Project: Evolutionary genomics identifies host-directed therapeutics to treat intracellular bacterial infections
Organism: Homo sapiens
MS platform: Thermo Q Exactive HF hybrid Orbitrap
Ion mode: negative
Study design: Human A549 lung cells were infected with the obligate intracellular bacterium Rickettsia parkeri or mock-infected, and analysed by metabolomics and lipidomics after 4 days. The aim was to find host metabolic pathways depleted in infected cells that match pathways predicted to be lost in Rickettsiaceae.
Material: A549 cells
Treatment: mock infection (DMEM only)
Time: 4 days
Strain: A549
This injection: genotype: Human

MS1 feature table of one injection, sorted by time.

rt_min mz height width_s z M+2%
7.09 151.0610 2.2e5 3 - -
7.09 122.8941 2.0e5 5 - -
7.09 131.0349 1.9e5 12 - -
7.09 197.7903 1.8e5 4 - -
7.09 239.8271 1.3e5 9 - -
7.10 125.8730 5.7e5 10 - -
7.10 162.8789 2.2e5 4 - -
7.10 197.0667 1.7e5 3 - -
7.11 126.9049 8.5e5 28 - -
7.11 92.9280 7.0e5 24 - -
7.11 94.9251 4.9e5 24 - -
7.11 158.0822 3.1e5 19 - -
7.11 195.8249 2.0e5 9 - -
7.11 165.8438 1.5e5 6 - -
7.12 181.8374 1.1e6 5 - -
7.12 195.7588 7.5e5 4 - -
7.12 203.8442 5.6e5 5 - -
7.12 183.8344 4.2e5 5 - -
7.12 127.8700 4.2e5 8 - -
7.12 211.8307 2.8e5 6 - -
7.12 170.9021 2.4e5 9 - -
7.12 206.8400 1.6e5 3 - -
7.12 159.8600 1.6e5 5 - -
7.12 179.8403 1.3e6 6 - -
7.12 197.8580 1.0e6 3 - -
7.12 75.0087 7.4e5 18 - -
7.12 144.0665 1.8e5 15 - -
7.12 197.7902 1.6e5 4 - -
7.12 177.8448 1.5e5 6 - -
7.12 228.0700 1.4e5 5 - -
7.12 201.8706 1.3e5 6 - -
7.12 195.7936 1.2e5 7 - -
7.12 241.8241 1.1e5 7 - -
7.13 208.8368 1.6e5 6 - -
7.13 94.9950 1.5e5 17 - -
7.13 172.8993 1.1e5 14 - -
7.14 199.8735 2.2e5 8 - -
7.14 192.9288 1.1e5 12 - -
7.15 93.0079 1.7e5 25 - -
7.15 125.8998 1.3e5 17 - -
7.16 217.8655 7.1e5 13 - -
7.16 240.1038 6.5e5 3 1 -
7.17 215.8684 1.1e6 13 - -
7.17 263.8894 3.5e5 10 - -
7.17 126.8808 2.4e5 10 - -
7.17 276.0176 1.0e5 3 - -
7.18 130.0873 2.1e5 4 - -
7.18 160.8341 1.6e5 8 - -
7.19 282.0844 1.2e6 3 1 -
7.19 318.0610 1.1e6 3 1 28
7.19 146.9385 3.6e5 19 - -
7.19 235.9260 2.3e5 19 - -
7.19 601.1533 2.0e5 3 - -
7.19 391.9935 1.5e5 4 - -
7.19 225.8973 1.4e5 8 - -
7.19 300.8667 1.0e5 10 - -
7.19 187.0378 6.2e5 3 - -
7.19 189.0348 2.2e5 3 - -
7.19 380.0614 1.5e5 4 - -
7.19 219.8625 1.3e5 10 - -
7.19 162.0771 1.2e5 3 - -
7.19 183.0426 1.2e5 2 - -
7.19 393.9909 1.1e5 4 - -
7.20 151.0611 2.9e5 4 - -
7.20 197.0666 2.3e5 3 - -
7.20 328.0899 1.1e5 3 - -
7.21 297.8691 8.8e5 13 1 98
7.21 160.8788 3.9e5 10 - -
7.21 123.9020 3.3e5 18 - -
7.21 301.8629 3.1e5 10 - -
7.21 220.8530 1.1e5 14 - -
7.21 261.8923 4.9e5 13 - -
7.21 247.1122 4.6e5 5 - -
7.21 160.8343 2.2e5 13 - -
7.21 257.8952 1.6e5 14 - -
7.25 215.1400 6.7e5 3 1 -
7.25 197.7543 3.0e5 3 - -
7.25 160.8026 2.7e5 5 - -
7.25 190.0720 2.3e5 3 - -
7.25 162.8465 2.0e5 13 - -
7.25 235.1088 1.7e5 4 - -
7.25 182.8964 1.6e5 10 - -
7.25 164.8754 1.2e5 7 - -
7.26 219.8453 7.6e5 15 - -
7.26 197.8607 5.3e5 9 - -
7.26 265.8509 5.1e5 13 - -
7.26 195.8629 4.7e5 9 - -
7.26 160.8807 4.0e5 9 - -
7.26 267.8479 3.8e5 14 - -
7.26 162.8783 3.7e5 8 - -
7.26 126.8809 3.0e5 8 - -
7.26 199.8584 2.4e5 9 - -
7.26 162.8314 2.0e5 10 - -
7.26 255.8988 1.5e5 8 - -
7.26 304.0971 1.3e5 3 - -
7.26 223.8393 1.1e5 4 - -
7.27 346.9632 3.5e5 3 - -
7.27 348.9601 2.1e5 3 - -
7.28 285.0940 3.3e5 4 - -
7.28 336.0913 2.8e5 3 - -
7.28 320.0752 2.3e5 4 - -
7.28 90.9885 2.2e5 3 - -
7.28 382.9399 2.1e5 3 - -
7.28 332.0077 2.0e5 3 - -
7.28 384.9369 1.9e5 3 - -
7.28 64.5192 1.8e5 4 - -
7.28 334.0049 1.4e5 3 - -
7.28 64.5202 1.3e5 4 - -
7.30 160.8500 2.2e5 13 - -
7.30 197.8187 1.9e5 4 - -
7.30 257.7425 1.4e5 5 - -
7.30 167.8366 1.0e5 10 - -
7.30 128.8780 1.8e5 17 - -
7.30 169.8339 1.1e5 7 - -
7.31 160.8782 3.4e5 5 - -
7.31 146.0458 2.5e5 3 - -
7.31 197.8573 2.5e5 5 - -
7.31 199.8553 1.3e5 4 - -
7.31 186.8655 1.0e5 9 - -
7.32 136.8630 1.3e6 15 - -
7.32 91.0203 2.3e5 8 - -
7.32 138.8600 1.8e5 14 - -
7.32 197.7994 1.1e5 3 - -
7.32 164.8764 1.1e5 5 - -
7.33 195.8590 2.1e5 6 - -
7.33 255.8947 1.1e5 8 - -
7.34 180.8995 4.8e5 14 - -
7.34 160.0614 3.9e5 3 - -
7.34 160.8356 2.3e5 6 - -
7.34 162.8314 2.0e5 5 - -
7.34 255.7451 1.3e5 4 - -
7.34 160.8531 1.0e5 8 - -
7.35 190.9284 8.8e5 20 - -
7.35 187.8609 5.8e5 8 - -
7.35 170.8707 5.6e5 16 - -
7.35 160.8042 4.3e5 3 - -
7.35 162.8005 4.1e5 3 - -
7.35 317.8302 1.9e5 5 - -
7.35 136.9097 1.6e5 13 - -
7.35 164.7971 1.3e5 10 - -
7.35 172.8677 3.3e5 16 - -
7.35 154.9281 2.1e5 6 - -
7.35 315.8334 2.1e5 5 - -
7.35 187.0724 1.6e5 3 - -
7.35 222.8422 1.3e5 8 - -
7.36 231.9316 7.8e5 8 - -
7.36 189.8580 3.2e5 8 - -
7.36 162.8327 1.6e5 3 - -
7.36 187.9417 1.3e5 3 - -
7.37 293.0490 2.2e5 2 - -
7.37 164.9569 1.7e5 2 - -
7.38 268.1038 8.8e5 2 - -
7.38 266.0882 8.5e5 2 1 -
7.38 225.0616 8.4e5 2 - -
7.38 394.8907 2.6e5 2 - -
7.38 119.0348 2.5e5 4 - -
7.38 113.0243 2.4e5 2 - -
7.38 161.0455 1.9e5 2 - -
7.38 220.0827 1.6e5 2 - -
7.38 101.0244 1.4e5 3 - -
7.38 143.0349 1.3e5 3 - -
7.38 258.9157 1.1e5 4 - -
7.38 71.0138 1.1e5 2 - -
7.38 134.0472 1.1e5 24 - -
7.39 646.8572 2.1e5 2 - -
7.39 714.8445 1.6e5 3 - -
7.39 782.8319 1.1e5 4 - -
7.40 685.8656 1.4e5 2 - -
7.40 719.8588 1.2e5 2 - -
7.40 855.8329 1.1e5 2 - -
7.42 148.0437 1.2e5 4 - -
7.45 248.8921 4.1e5 3 - -
7.45 113.3246 2.1e5 4 - -
7.47 172.9411 2.1e5 6 - -
7.47 442.8943 6.1e5 5 - -
7.47 157.0117 2.6e5 12 - -
7.47 376.9038 2.1e5 10 - -
7.48 238.9316 1.2e6 9 - -
7.48 306.9191 1.2e6 7 - -
7.48 374.9066 8.3e5 7 - -
7.48 62.2405 7.9e5 10 - -
7.48 170.9441 5.9e5 7 - -
7.48 79.2374 5.7e5 10 - -
7.48 84.9907 4.8e5 15 - -
7.48 240.9288 4.8e5 5 - -
7.48 79.2389 4.2e5 15 - -
7.48 68.9956 4.0e5 8 - -
7.48 112.6477 3.5e5 8 - -
7.48 510.8815 3.4e5 6 - -
7.48 578.8689 3.4e5 3 - -
7.48 827.3563 2.5e5 5 - -
7.48 113.2311 2.1e5 10 - -
7.48 113.2334 1.8e5 10 - -
7.48 130.2285 1.5e5 9 - -
7.48 67.9877 1.2e5 2 - -
7.49 860.8482 1.4e6 10 1 -
7.49 758.8671 1.1e6 18 1 -
7.49 622.8919 1.0e6 11 1 -
7.49 62.2408 5.8e5 30 - -
7.49 826.8548 5.4e5 16 - -
